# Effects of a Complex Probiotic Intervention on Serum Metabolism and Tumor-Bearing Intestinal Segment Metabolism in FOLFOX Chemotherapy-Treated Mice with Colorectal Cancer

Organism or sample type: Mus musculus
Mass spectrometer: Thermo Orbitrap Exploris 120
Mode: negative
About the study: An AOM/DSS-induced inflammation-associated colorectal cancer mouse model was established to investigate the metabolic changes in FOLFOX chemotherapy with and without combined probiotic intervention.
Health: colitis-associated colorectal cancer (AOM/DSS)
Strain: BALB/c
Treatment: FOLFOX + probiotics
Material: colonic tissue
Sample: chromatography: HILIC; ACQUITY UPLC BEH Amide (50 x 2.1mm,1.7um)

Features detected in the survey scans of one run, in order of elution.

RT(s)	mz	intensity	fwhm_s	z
182	1119.648	2.8e5	3	-
182	1054.664	2.6e5	4	-
182	97.978	2.6e5	5	-
182	886.244	2.5e5	3	-
182	592.831	2.5e5	5	-
182	785.287	2.4e5	3	-
182	1002.203	2.4e5	3	-
182	687.310	2.4e5	3	-
182	160.992	2.2e5	4	-
182	789.760	2.2e5	3	-
182	1140.613	2.2e5	3	1
182	689.299	2.2e5	4	-
182	884.258	2.2e5	3	-
182	755.765	2.1e5	5	-
182	353.207	2.0e5	4	-
182	76.313	2.0e5	5	-
182	592.931	1.9e5	5	-
182	144.973	1.9e5	5	-
182	1103.159	1.9e5	3	-
182	666.802	1.8e5	3	-
182	715.791	1.8e5	3	-
182	730.839	1.7e5	3	-
182	935.723	1.6e5	3	-
182	554.873	1.6e5	5	-
182	377.208	1.6e5	5	-
182	637.820	1.6e5	3	-
182	740.767	1.6e5	6	-
182	398.976	1.4e5	6	-
182	212.957	1.4e5	7	-
182	789.262	1.2e5	7	-
183	984.714	7.2e5	4	1
183	904.720	6.3e5	4	-
183	905.715	5.9e5	3	1
183	690.805	5.1e5	3	-
183	854.737	5.0e5	3	-
183	1022.664	3.3e5	3	1
183	1082.688	3.3e5	4	-
183	953.214	3.3e5	3	1
183	905.220	3.1e5	3	-
183	804.753	3.0e5	4	-
183	454.897	2.8e5	5	-
183	906.212	2.6e5	5	2
183	638.812	2.6e5	5	-
183	379.224	2.4e5	5	-
183	1070.658	2.4e5	3	1
183	510.883	2.3e5	5	-
183	657.787	2.2e5	6	-
183	172.985	2.2e5	5	-
183	412.906	2.1e5	5	-
183	436.944	2.1e5	3	-
183	1123.623	2.0e5	3	-
183	132.946	2.0e5	5	-
183	652.849	1.9e5	5	-
183	639.807	1.9e5	6	-
183	855.235	1.9e5	4	1
183	887.236	1.9e5	3	2
183	922.697	1.8e5	4	-
183	1122.138	1.8e5	3	2
183	171.006	1.6e5	5	-
183	1084.681	1.5e5	5	-
183	665.803	1.5e5	3	-
183	1153.634	1.3e5	3	1
183	648.850	1.3e6	7	1
183	159.965	9.8e5	18	-
183	253.130	9.7e5	3	-
183	219.098	6.0e5	2	-
183	806.743	4.6e5	5	-
183	756.761	4.1e5	5	2
183	689.783	3.8e5	11	-
183	807.736	3.8e5	5	-
183	708.763	3.6e5	5	-
183	253.092	3.5e5	2	-
183	352.211	2.9e5	5	-
183	202.938	2.5e5	3	-
183	170.969	2.3e5	5	-
183	742.775	2.1e5	7	-
183	924.687	2.0e5	7	-
183	807.242	1.7e5	5	-
183	1006.666	1.5e5	5	-
184	87.008	1.2e6	3	-
184	119.016	7.8e5	4	-
184	179.038	7.3e5	3	-
184	190.035	4.0e5	3	-
184	707.771	3.5e5	6	-
184	658.783	3.2e5	7	-
184	137.996	3.1e5	12	-
184	659.775	3.0e5	7	-
184	857.718	2.6e5	5	-
184	824.720	2.1e5	7	1
184	907.697	2.1e5	5	-
184	112.988	2.1e5	7	-
184	142.998	1.5e5	2	-
184	744.776	1.3e5	7	-
184	494.852	1.3e5	10	-
185	690.784	2.9e5	9	1
185	147.946	2.0e5	7	-
185	609.792	1.7e5	9	-
185	776.726	1.4e5	3	-
185	610.784	1.4e5	5	-
185	165.040	3.1e5	5	-
185	726.744	2.8e5	7	1
185	646.798	2.0e5	10	-
185	759.733	2.0e5	5	-
185	679.740	1.6e5	5	-
185	809.713	1.3e5	5	2
186	155.021	8.8e5	7	-
186	158.970	8.2e5	11	-
186	159.077	6.3e5	3	-
186	114.980	5.4e5	12	-
186	102.056	4.6e5	5	-
186	154.036	4.4e5	20	-
186	644.798	3.2e5	11	-
186	660.765	2.4e5	6	-
186	728.729	2.1e5	7	-
186	729.720	1.7e5	6	-
186	661.757	1.5e5	5	-
186	828.684	1.4e5	6	-
186	678.748	1.3e5	5	-
186	631.743	1.3e5	7	-
187	546.822	5.1e5	9	-
187	189.087	3.9e5	2	-
187	628.767	3.7e5	7	-
187	112.985	2.5e5	8	-
187	548.820	2.4e5	9	-
187	630.766	1.6e5	5	-
187	630.747	1.6e5	6	-
187	760.727	1.4e5	6	-
187	710.741	1.3e5	4	2
187	448.845	1.0e6	9	1
187	233.077	7.2e5	3	-
187	590.810	4.8e5	8	1
187	296.882	3.2e5	11	-
187	160.949	2.0e5	7	-
187	117.954	2.0e5	11	-
187	116.959	1.4e5	7	-
187	532.769	1.4e5	5	-
187	680.733	1.3e5	4	2
188	252.892	1.0e6	10	-
188	432.814	8.4e5	8	1
188	530.791	4.9e5	7	1
188	492.834	4.9e5	9	-
188	135.029	4.8e5	7	-
188	394.858	4.5e5	10	-
188	123.902	3.3e5	14	-
188	494.833	1.9e5	10	-
188	292.827	1.7e5	7	-
188	434.793	1.5e5	7	-
188	730.709	1.5e5	6	2
188	396.856	1.5e5	10	-
188	142.025	1.4e5	13	-
189	334.837	1.3e6	10	1
189	103.003	4.7e5	12	-
189	181.014	2.1e5	12	-
189	236.860	1.3e6	10	1
189	171.066	8.2e5	3	-
189	304.114	4.8e5	3	-
189	254.890	2.5e5	10	-
189	156.983	1.7e5	3	-
190	175.072	3.1e5	3	-
190	493.831	3.0e5	10	-
190	161.944	2.2e5	11	-
191	215.103	2.8e5	3	-
191	227.066	2.5e5	9	-
191	451.820	1.7e5	9	-
191	670.835	1.7e5	17	-
191	292.060	1.5e5	6	-
191	509.861	1.3e5	12	-
191	395.853	3.3e5	10	-
192	353.843	2.8e5	9	-
192	297.876	1.6e5	10	-
192	156.005	1.6e5	13	-
192	416.840	1.5e5	8	-
192	530.848	1.4e5	10	-
192	360.094	1.4e5	3	-
193	165.040	3.4e5	6	-
193	515.101	3.2e5	4	-
193	135.023	2.0e5	4	-
193	191.056	1.6e5	6	-
194	162.939	1.1e6	10	-
194	205.082	8.8e5	4	-
194	474.882	3.8e5	9	1
194	572.859	2.7e5	10	-
194	490.913	2.0e5	12	-
194	290.087	1.5e5	3	-
194	378.903	1.2e5	8	-
194	185.093	1.0e6	3	-
194	193.985	4.6e5	3	-
194	163.024	3.2e5	6	-
194	432.871	2.5e5	9	-
195	264.040	3.5e5	4	-
195	318.863	2.2e5	8	-
195	477.856	1.3e5	6	-
196	145.061	1.4e6	4	-
196	294.028	9.1e5	4	-
196	278.928	8.5e5	6	-
196	128.035	7.7e5	4	-
196	199.035	7.0e5	4	-
196	376.905	5.9e5	8	1
196	334.895	4.2e5	8	-
196	236.918	3.6e5	6	-
